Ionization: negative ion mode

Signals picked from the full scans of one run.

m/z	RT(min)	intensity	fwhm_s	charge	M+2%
142.022	23.70	2.0e5	157	-	-
241.107	23.70	1.9e5	59	-	-
266.042	23.70	1.8e5	102	-	-
392.027	23.70	1.7e5	21	-	-
255.026	23.70	1.3e5	23	-	-
155.106	23.73	2.7e5	72	-	-
347.046	23.73	1.9e5	22	-	-
275.042	23.73	1.2e5	14	-	-
109.940	23.76	9.8e5	10	-	-
116.078	23.76	4.3e5	82	-	-
267.026	23.76	3.1e5	55	-	-
245.513	23.76	2.9e5	14	-	-
114.055	23.76	2.0e5	68	-	-
195.509	23.76	2.0e5	33	-	-
99.018	23.76	1.8e5	25	-	-
249.999	23.76	1.7e5	55	-	-
90.008	23.76	1.4e5	10	-	-
124.002	23.76	1.2e5	16	-	-
171.137	23.80	1.2e6	134	-	-
185.153	23.80	5.0e5	102	-	-
248.531	23.80	2.9e5	23	-	-
110.023	23.80	1.5e5	8	-	-
179.009	23.80	1.4e5	31	-	-
173.993	23.80	1.3e5	20	-	-
153.091	23.80	1.2e5	27	-	-
88.005	23.80	1.0e5	23	-	-
311.042	23.83	3.6e5	43	-	-
127.075	23.83	3.3e5	78	-	-
170.959	23.83	3.2e5	51	-	-
141.091	23.83	3.0e5	84	-	-
132.937	23.83	2.7e5	56	-	-
324.046	23.83	1.5e5	17	-	-
351.027	23.83	1.4e5	45	-	-
319.021	23.83	1.4e5	25	-	-
243.999	23.83	1.3e5	27	-	-
124.993	23.86	7.2e5	20	-	-
141.936	23.86	3.7e5	51	-	-
165.351	23.86	3.4e5	14	-	-
212.074	23.86	2.4e5	100	-	-
250.529	23.86	2.3e5	10	-	-
